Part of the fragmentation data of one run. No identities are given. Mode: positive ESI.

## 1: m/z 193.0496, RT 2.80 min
- + (below 4%): 68.998,81.071,150.031
- ++ (4-15%): 91.055,119.050,137.060,147.044
- +++ (15-50%): 175.039
- ++++ (above 50% of base peak): 165.055,193.050

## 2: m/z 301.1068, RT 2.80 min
- ++ (4-15%): 55.019,91.055,201.055,221.045,229.122,230.058,247.097,255.102,259.097
- +++ (15-50%): 231.065,273.112,283.097
- ++++ (above 50% of base peak): 245.081,301.107

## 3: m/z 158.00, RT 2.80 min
- + (below 4%): 148.019,158.003
- ++ (4-15%): 139.018
- +++ (15-50%): 78.998,106.992
- ++++ (above 50% of base peak): 97.008,125.003

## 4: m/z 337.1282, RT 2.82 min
- ++ (4-15%): 66.083,159.044,177.055,215.107,219.066,231.065,259.097,283.096
- +++ (15-50%): 205.050,245.081,273.112
- ++++ (above 50% of base peak): 207.065,301.107,319.118

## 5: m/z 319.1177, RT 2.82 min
- + (below 4%): 135.044,193.050,283.096
- ++ (4-15%): 163.039,177.055,207.065,245.081,273.112,319.118
- +++ (15-50%): 301.107
- ++++ (above 50% of base peak): 205.050

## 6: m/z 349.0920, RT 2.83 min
- ++ (4-15%): 135.045,139.039,205.050,349.090
- +++ (15-50%): 127.039,163.039,165.055,193.050
- ++++ (above 50% of base peak): 331.081

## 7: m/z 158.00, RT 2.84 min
- + (below 4%): 158.003
- ++ (4-15%): 78.998,139.018
- +++ (15-50%): 106.992
- ++++ (above 50% of base peak): 97.008,125.003

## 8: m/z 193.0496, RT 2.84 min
- + (below 4%): 68.998,79.055,81.071,95.049,109.065,150.031,151.076
- ++ (4-15%): 91.055,119.049,137.060,147.044
- +++ (15-50%): 175.039
- ++++ (above 50% of base peak): 165.055,193.050

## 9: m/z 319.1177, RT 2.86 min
- + (below 4%): 79.055,241.087
- ++ (4-15%): 163.039,177.055,193.050,207.065,221.045,245.081,255.102,273.112,283.096
- +++ (15-50%): 301.107,319.118
- ++++ (above 50% of base peak): 205.050

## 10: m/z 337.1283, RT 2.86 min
- ++ (4-15%): 159.044,177.055,193.050,215.106,219.065,231.065,259.097,283.097
- +++ (15-50%): 205.050,207.065,245.081,273.112
- ++++ (above 50% of base peak): 301.107,319.118

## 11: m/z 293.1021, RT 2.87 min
- + (below 4%): 111.081,161.060,236.056
- ++ (4-15%): 127.039,139.039,179.034,203.107,233.081
- +++ (15-50%): 145.065,247.097,275.092,293.102
- ++++ (above 50% of base peak): 175.076,219.065

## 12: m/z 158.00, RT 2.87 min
- + (below 4%): 81.071,111.024,144.063,148.018,158.003
- ++ (4-15%): 139.018
- +++ (15-50%): 78.998,97.008,106.992
- ++++ (above 50% of base peak): 125.003

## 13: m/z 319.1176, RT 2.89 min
- ++ (4-15%): 177.055,193.050,231.066,255.102,259.097,278.116,283.096
- +++ (15-50%): 207.065,221.044,245.081,273.112
- ++++ (above 50% of base peak): 205.050,301.107,319.118

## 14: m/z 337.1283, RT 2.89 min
- ++ (4-15%): 55.019,159.044,177.055,205.050,215.107,219.065,231.065,259.096,283.098
- +++ (15-50%): 245.081,273.112
- ++++ (above 50% of base peak): 207.065,301.107,319.118

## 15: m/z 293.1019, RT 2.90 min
- + (below 4%): 161.060,203.107,275.200
- ++ (4-15%): 179.034,233.081,247.097
- +++ (15-50%): 145.065,275.092,293.101
- ++++ (above 50% of base peak): 175.076,219.065

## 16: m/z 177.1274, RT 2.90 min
- +++ (15-50%): 81.071,93.070,105.070,107.086,128.951,131.086,133.101,135.117,146.961,149.023,149.133
- ++++ (above 50% of base peak): 91.055,159.117,177.128

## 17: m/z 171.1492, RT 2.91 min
- + (below 4%): 69.071,81.071,126.956,130.008,144.966,146.962,147.964
- ++ (4-15%): 55.055,83.086,97.008,148.019
- ++++ (above 50% of base peak): 72.045,89.072,171.149

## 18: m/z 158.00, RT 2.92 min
- + (below 4%): 148.019,158.003
- ++ (4-15%): 139.018
- +++ (15-50%): 78.998,97.008,106.992
- ++++ (above 50% of base peak): 125.003

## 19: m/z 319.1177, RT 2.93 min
- ++ (4-15%): 163.039,193.050,215.107,221.044,231.065,239.038,259.097,283.096
- +++ (15-50%): 207.065,245.081,273.112
- ++++ (above 50% of base peak): 205.050,301.107,319.118

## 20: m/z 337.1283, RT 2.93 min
- ++ (4-15%): 159.044,205.050,215.107,231.066,283.096,302.111,320.121
- +++ (15-50%): 177.055,245.081,259.097,273.112
- ++++ (above 50% of base peak): 207.065,301.107,319.118

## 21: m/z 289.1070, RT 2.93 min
- + (below 4%): 81.071,97.065
- ++ (4-15%): 165.055,175.112,181.050,261.112,271.097,289.107
- ++++ (above 50% of base peak): 193.050

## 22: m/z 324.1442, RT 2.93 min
- + (below 4%): 97.065,181.050,264.314,271.095
- ++ (4-15%): 165.055,289.107,301.061
- +++ (15-50%): 261.112
- ++++ (above 50% of base peak): 193.050,307.118

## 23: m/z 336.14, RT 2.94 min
- + (below 4%): 55.019,65.901,207.065,229.122,283.097
- ++ (4-15%): 175.112,215.107,231.065,259.096,273.112,336.144
- +++ (15-50%): 245.081
- ++++ (above 50% of base peak): 301.107,319.118

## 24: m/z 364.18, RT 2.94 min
- + (below 4%): 67.055,86.097,95.086,153.128,159.103,207.065,215.107,259.096,293.211,346.164
- ++ (4-15%): 245.082,301.107
- +++ (15-50%): 319.117
- ++++ (above 50% of base peak): 364.175

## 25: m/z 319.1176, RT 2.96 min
- ++ (4-15%): 55.019,175.112,185.096,207.065,231.065,247.097,283.097
- +++ (15-50%): 205.050,215.107,245.081,259.097,273.112
- ++++ (above 50% of base peak): 301.107,319.118

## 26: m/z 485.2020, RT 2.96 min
- + (below 4%): 69.034,81.071,91.055,129.055,467.192
- ++ (4-15%): 195.065,275.128,285.112,303.123
- +++ (15-50%): 159.044,177.055,449.181
- ++++ (above 50% of base peak): 207.065,321.133

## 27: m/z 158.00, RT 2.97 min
- + (below 4%): 148.018,158.003
- ++ (4-15%): 78.998,139.018
- +++ (15-50%): 97.008,106.992
- ++++ (above 50% of base peak): 125.003

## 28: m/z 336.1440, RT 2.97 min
- + (below 4%): 65.901,175.112,185.096,207.065,247.096
- ++ (4-15%): 215.107,231.065,259.096,273.112,283.097,336.147
- +++ (15-50%): 245.081,301.107
- ++++ (above 50% of base peak): 319.118

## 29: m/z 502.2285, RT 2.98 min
- + (below 4%): 91.055,111.045,452.413
- ++ (4-15%): 195.065,285.112,303.123,467.190,485.203
- +++ (15-50%): 159.044,177.055,275.127,321.134,449.181
- ++++ (above 50% of base peak): 207.065

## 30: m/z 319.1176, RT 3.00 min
- ++ (4-15%): 193.050,207.065,221.044,231.065,247.097,255.102,283.097
- +++ (15-50%): 215.107,245.081,259.096,273.112
- ++++ (above 50% of base peak): 205.050,301.107,319.118

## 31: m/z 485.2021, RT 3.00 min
- + (below 4%): 69.034,84.045,103.055,285.113,315.264,394.882
- ++ (4-15%): 195.066,303.124
- +++ (15-50%): 159.044,177.055,275.127,449.181
- ++++ (above 50% of base peak): 207.065,321.133

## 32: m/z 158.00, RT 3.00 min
- + (below 4%): 158.003
- ++ (4-15%): 139.018
- +++ (15-50%): 78.998,106.992
- ++++ (above 50% of base peak): 97.008,125.003

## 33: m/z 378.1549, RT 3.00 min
- + (below 4%): 81.070,103.055
- ++ (4-15%): 91.055,195.065,275.127,285.112,303.123,332.149,360.144
- +++ (15-50%): 159.044,177.055,321.133
- ++++ (above 50% of base peak): 207.065,378.155

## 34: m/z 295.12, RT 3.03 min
- + (below 4%): 103.055
- ++ (4-15%): 91.054,225.042
- +++ (15-50%): 159.044,177.055,249.112
- ++++ (above 50% of base peak): 207.065,277.107

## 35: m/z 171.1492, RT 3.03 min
- + (below 4%): 53.940,107.086,128.951,130.008
- ++ (4-15%): 55.055,69.071,83.086,97.008,126.956,144.966,148.019
- ++++ (above 50% of base peak): 72.045,89.072,171.149

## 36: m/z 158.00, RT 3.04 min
- + (below 4%): 148.019,158.003
- ++ (4-15%): 139.018
- +++ (15-50%): 78.998,97.008,106.992
- ++++ (above 50% of base peak): 125.003

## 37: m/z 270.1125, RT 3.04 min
- + (below 4%): 242.118,270.112
- ++ (4-15%): 95.050
- +++ (15-50%): 120.081,224.107
- ++++ (above 50% of base peak): 105.034

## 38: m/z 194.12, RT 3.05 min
- + (below 4%): 82.934,137.060,141.970,142.978,166.059
- ++ (4-15%): 58.066,107.050,170.973
- ++++ (above 50% of base peak): 135.044,194.118

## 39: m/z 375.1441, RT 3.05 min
- ++ (4-15%): 95.086,279.100,375.143
- +++ (15-50%): 171.044,199.039,213.055,229.050,241.050,251.107,297.111,315.123
- ++++ (above 50% of base peak): 217.050,339.123,357.134

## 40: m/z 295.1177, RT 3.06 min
- + (below 4%): 66.942,91.054
- ++ (4-15%): 103.055,225.043,295.118
- +++ (15-50%): 159.044,177.055,249.112
- ++++ (above 50% of base peak): 207.065,277.107

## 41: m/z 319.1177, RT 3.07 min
- + (below 4%): 245.081
- ++ (4-15%): 67.055,91.055,95.050,147.044,207.065,283.097
- +++ (15-50%): 119.049,175.039,193.050,205.050,273.112,301.107
- ++++ (above 50% of base peak): 319.118

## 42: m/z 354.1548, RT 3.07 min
- + (below 4%): 119.049,147.044
- ++ (4-15%): 193.050,205.050,273.113,337.129
- +++ (15-50%): 175.039,301.108
- ++++ (above 50% of base peak): 319.118

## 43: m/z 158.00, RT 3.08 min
- + (below 4%): 148.019,158.003
- ++ (4-15%): 139.018
- +++ (15-50%): 78.998,97.008,106.992
- ++++ (above 50% of base peak): 125.003

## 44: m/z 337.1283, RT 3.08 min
- + (below 4%): 91.055,147.044,245.081
- ++ (4-15%): 95.050,119.050,193.050,205.050,207.066,273.111,320.122,337.127
- +++ (15-50%): 175.039,301.107
- ++++ (above 50% of base peak): 319.118

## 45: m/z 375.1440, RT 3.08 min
- ++ (4-15%): 171.044,173.059,229.050,279.102,321.113,375.144
- +++ (15-50%): 199.039,213.054,241.050,297.112,315.123
- ++++ (above 50% of base peak): 217.050,339.123,357.133

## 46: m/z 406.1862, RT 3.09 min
- + (below 4%): 388.178
- ++ (4-15%): 65.991,87.045,104.071,195.066,275.128,285.112,303.122
- +++ (15-50%): 86.061,159.044,177.055,321.133
- ++++ (above 50% of base peak): 207.065,406.186

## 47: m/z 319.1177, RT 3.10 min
- ++ (4-15%): 91.055,95.050,119.049,147.044,227.107,245.081,283.096
- +++ (15-50%): 175.039,193.050,205.050,221.044
- ++++ (above 50% of base peak): 273.112,301.107,319.118

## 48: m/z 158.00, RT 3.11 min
- + (below 4%): 148.019,158.003
- ++ (4-15%): 139.018
- +++ (15-50%): 78.998,106.992
- ++++ (above 50% of base peak): 97.008,125.003

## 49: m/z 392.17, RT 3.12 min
- ++ (4-15%): 57.071,167.034,195.065,374.160
- +++ (15-50%): 71.086,150.027,159.044,177.055,275.128,321.133,346.165
- ++++ (above 50% of base peak): 149.023,207.065,392.170

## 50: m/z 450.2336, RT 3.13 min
- + (below 4%): 101.060,137.060
- ++ (4-15%): 55.055,113.060,127.076,129.055,217.107,389.181
- +++ (15-50%): 83.050,111.044,173.081,450.233
- ++++ (above 50% of base peak): 155.070,433.207

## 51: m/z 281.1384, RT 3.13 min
- + (below 4%): 91.058,93.070,109.065
- ++ (4-15%): 125.060,266.999
- +++ (15-50%): 155.070,235.133,263.128,281.138
- ++++ (above 50% of base peak): 167.070

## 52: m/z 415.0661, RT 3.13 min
- + (below 4%): 134.036,137.023,181.050
- ++ (4-15%): 162.031,165.018,190.026,191.034
- +++ (15-50%): 179.034,209.044
- ++++ (above 50% of base peak): 207.029,208.037,415.066

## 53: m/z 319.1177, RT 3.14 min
- ++ (4-15%): 91.055,95.050,119.049,177.055
- +++ (15-50%): 175.039,193.050,195.066,205.050,207.065,221.044,273.112,283.097
- ++++ (above 50% of base peak): 301.107,319.118

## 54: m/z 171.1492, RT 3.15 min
- + (below 4%): 53.940,69.071,120.024,129.953,130.008,144.966
- ++ (4-15%): 55.055,97.008,126.956,148.019
- +++ (15-50%): 83.086
- ++++ (above 50% of base peak): 72.045,89.072,171.149

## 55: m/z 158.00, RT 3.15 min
- + (below 4%): 148.019,158.003
- ++ (4-15%): 139.018
- +++ (15-50%): 78.998,97.008,106.992
- ++++ (above 50% of base peak): 125.003

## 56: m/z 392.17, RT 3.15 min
- ++ (4-15%): 57.071,159.044,167.034,168.037,275.127,280.163
- +++ (15-50%): 71.086,150.027,177.055,321.133,346.166,392.170
- ++++ (above 50% of base peak): 149.023,207.065

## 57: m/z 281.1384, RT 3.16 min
- + (below 4%): 225.043
- ++ (4-15%): 73.048,91.058,125.060
- +++ (15-50%): 155.070,235.133,263.128,267.000,281.139
- ++++ (above 50% of base peak): 167.070

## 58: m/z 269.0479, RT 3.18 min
- + (below 4%): 161.060,205.050,233.026
- ++ (4-15%): 151.039,175.039,191.034,193.050,208.019,209.027,239.037,251.037
- +++ (15-50%): 135.044,223.042
- ++++ (above 50% of base peak): 269.048

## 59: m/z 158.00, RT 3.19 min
- + (below 4%): 148.019,158.003
- ++ (4-15%): 139.018
- +++ (15-50%): 78.998,97.008,106.992
- ++++ (above 50% of base peak): 125.003

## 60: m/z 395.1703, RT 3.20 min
- + (below 4%): 91.055,103.055,245.082,285.114
- ++ (4-15%): 195.065,275.128,303.123
- +++ (15-50%): 159.044,177.055,321.133
- ++++ (above 50% of base peak): 207.065,377.160

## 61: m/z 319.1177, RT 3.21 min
- ++ (4-15%): 91.055,95.049,119.049,139.076,245.081,283.096
- +++ (15-50%): 175.039,193.049,205.050,207.065,221.044,273.112
- ++++ (above 50% of base peak): 301.107,319.118

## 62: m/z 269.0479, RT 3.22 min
- + (below 4%): 189.054,221.026,233.026
- ++ (4-15%): 135.044,151.039,175.039,191.034,193.049,208.018,209.027,239.037,251.037
- +++ (15-50%): 223.042
- ++++ (above 50% of base peak): 269.048

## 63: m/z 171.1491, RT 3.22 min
- + (below 4%): 69.071,107.086,120.024,125.096,126.956,130.008,144.966
- ++ (4-15%): 55.055,83.086,97.008,148.018
- ++++ (above 50% of base peak): 72.045,89.072,171.149

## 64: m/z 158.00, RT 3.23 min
- + (below 4%): 148.019,158.003
- ++ (4-15%): 78.998,139.018
- +++ (15-50%): 97.008,106.992
- ++++ (above 50% of base peak): 125.003

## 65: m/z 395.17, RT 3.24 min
- + (below 4%): 91.055,103.054,188.064,195.064,244.921,245.082,303.124
- ++ (4-15%): 67.013,275.128
- +++ (15-50%): 159.044,177.055,321.133
- ++++ (above 50% of base peak): 207.065,377.160

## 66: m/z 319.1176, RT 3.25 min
- + (below 4%): 268.073
- ++ (4-15%): 193.049,205.050,207.065,212.083,217.050,223.060,227.106,255.102,283.096
- +++ (15-50%): 273.112,319.118
- ++++ (above 50% of base peak): 221.044,301.107

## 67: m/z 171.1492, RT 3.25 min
- + (below 4%): 97.102,120.024,144.966,147.965
- ++ (4-15%): 55.055,69.071,97.008,126.956,130.008,148.018
- +++ (15-50%): 83.086
- ++++ (above 50% of base peak): 72.045,89.072,171.149

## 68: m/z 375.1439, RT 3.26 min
- ++ (4-15%): 81.071,199.039,229.050,279.101,297.113,311.127,321.113,375.143
- +++ (15-50%): 213.055,241.050,315.123
- ++++ (above 50% of base peak): 217.050,339.123,357.134

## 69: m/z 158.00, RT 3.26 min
- + (below 4%): 102.092,148.019,158.003
- ++ (4-15%): 78.998,139.018
- +++ (15-50%): 97.008,106.992
- ++++ (above 50% of base peak): 125.003

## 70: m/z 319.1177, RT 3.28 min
- + (below 4%): 207.065,212.084,245.080
- ++ (4-15%): 177.055,193.050,205.050,217.049,227.107,255.102,283.096
- +++ (15-50%): 273.112,319.118
- ++++ (above 50% of base peak): 221.045,301.107

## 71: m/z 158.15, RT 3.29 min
- + (below 4%): 148.019
- ++ (4-15%): 57.071,139.018
- +++ (15-50%): 78.998,97.008,102.092,106.992
- ++++ (above 50% of base peak): 125.003

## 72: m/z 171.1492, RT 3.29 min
- + (below 4%): 53.940,120.024,130.008,147.965
- ++ (4-15%): 55.055,69.071,97.008,126.955,144.966,148.019
- +++ (15-50%): 83.086
- ++++ (above 50% of base peak): 72.045,89.072,171.149

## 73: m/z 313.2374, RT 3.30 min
- +++ (15-50%): 67.055,71.086,91.055,93.070,95.086,99.081,105.070,121.102,151.112,183.138
- ++++ (above 50% of base peak): 81.071,147.117,165.128,277.216

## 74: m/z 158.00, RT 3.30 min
- + (below 4%): 148.019,158.003
- ++ (4-15%): 57.071,139.018
- +++ (15-50%): 78.998,97.008,102.092,106.992
- ++++ (above 50% of base peak): 125.003

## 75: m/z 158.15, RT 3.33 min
- + (below 4%): 111.024,148.018
- ++ (4-15%): 57.071,78.998,139.018
- +++ (15-50%): 97.008,102.092,106.992
- ++++ (above 50% of base peak): 125.003

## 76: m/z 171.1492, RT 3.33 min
- + (below 4%): 53.940,69.071,97.102,130.008
- ++ (4-15%): 55.055,66.075,83.086,97.008,126.956,144.966,148.019
- ++++ (above 50% of base peak): 72.045,89.072,171.149

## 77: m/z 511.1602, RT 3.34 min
- ++ (4-15%): 159.044,177.019,177.055,192.042,193.050,273.113,379.081,493.148
- +++ (15-50%): 135.044,163.039,179.034,191.034,207.065
- ++++ (above 50% of base peak): 511.160

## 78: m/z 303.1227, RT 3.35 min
- + (below 4%): 81.071,285.112
- ++ (4-15%): 91.055,103.055,195.065,275.128,303.123
- +++ (15-50%): 159.044,177.055
- ++++ (above 50% of base peak): 207.065

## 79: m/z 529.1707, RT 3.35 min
- + (below 4%): 91.055,195.066,379.079
- ++ (4-15%): 65.898,135.044,159.045,177.055,192.042
- +++ (15-50%): 163.039,179.034,191.034,321.134
- ++++ (above 50% of base peak): 207.065,511.161

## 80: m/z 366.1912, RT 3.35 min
- ++ (4-15%): 159.044,243.887,275.128,278.814,285.924
- +++ (15-50%): 177.055,366.191
- ++++ (above 50% of base peak): 207.065,321.134

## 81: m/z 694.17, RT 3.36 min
- + (below 4%): 269.011,392.057,455.043
- ++ (4-15%): 251.000,280.003,293.982,298.013,330.055,375.053,393.064,469.060
- +++ (15-50%): 264.980,282.990
- ++++ (above 50% of base peak): 694.172

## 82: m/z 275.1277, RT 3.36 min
- + (below 4%): 131.049
- ++ (4-15%): 91.055,103.055
- +++ (15-50%): 159.044,177.055,275.128
- ++++ (above 50% of base peak): 207.065

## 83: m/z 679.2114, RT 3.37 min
- ++ (4-15%): 56.966,65.919,189.044,251.022,267.017,281.034,283.048,333.100,351.110,395.101
- +++ (15-50%): 269.033
- ++++ (above 50% of base peak): 359.086,377.090,679.206

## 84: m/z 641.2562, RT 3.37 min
- + (below 4%): 81.070
- ++ (4-15%): 91.055,103.055,195.065,285.113,303.123
- +++ (15-50%): 159.044,177.054,275.127
- ++++ (above 50% of base peak): 207.065,321.133

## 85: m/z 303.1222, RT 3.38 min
- + (below 4%): 81.071
- ++ (4-15%): 91.055,103.055,195.065,285.112,303.123
- +++ (15-50%): 159.044,177.055,275.128
- ++++ (above 50% of base peak): 207.065

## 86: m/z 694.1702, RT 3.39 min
- + (below 4%): 263.001,285.113,333.043,392.060
- ++ (4-15%): 251.000,264.980,280.003,293.983,330.056,375.053,393.064,455.047
- +++ (15-50%): 282.990
- ++++ (above 50% of base peak): 694.172

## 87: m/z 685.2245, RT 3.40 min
- + (below 4%): 239.030
- +++ (15-50%): 229.047,343.116,685.225
- ++++ (above 50% of base peak): 365.098

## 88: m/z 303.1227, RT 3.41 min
- ++ (4-15%): 91.055,103.055,195.065,285.112,303.123
- +++ (15-50%): 159.044,177.055,275.128
- ++++ (above 50% of base peak): 207.065

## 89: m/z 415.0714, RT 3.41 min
- ++ (4-15%): 251.000,298.013,332.034,350.044,374.048,397.093,406.071,415.071
- +++ (15-50%): 264.980,280.003,282.990,293.982,330.055
- ++++ (above 50% of base peak): 392.055

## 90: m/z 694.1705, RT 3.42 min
- + (below 4%): 263.001,278.996,280.004,392.057,455.042
- ++ (4-15%): 250.999,264.980,293.983,330.055,375.053,393.064,469.058
- +++ (15-50%): 282.990
- ++++ (above 50% of base peak): 694.172

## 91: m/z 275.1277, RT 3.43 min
- ++ (4-15%): 91.055,103.055
- +++ (15-50%): 159.044,177.055,275.128
- ++++ (above 50% of base peak): 207.065

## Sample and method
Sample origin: Penicillium brevicompactum
Mass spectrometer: Q Exactive Plus
Preparation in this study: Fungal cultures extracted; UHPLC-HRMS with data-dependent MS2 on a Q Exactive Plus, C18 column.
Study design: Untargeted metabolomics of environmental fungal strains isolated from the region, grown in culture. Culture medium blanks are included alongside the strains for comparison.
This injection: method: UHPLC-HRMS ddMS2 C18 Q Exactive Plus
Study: environmental fungi dataset 01
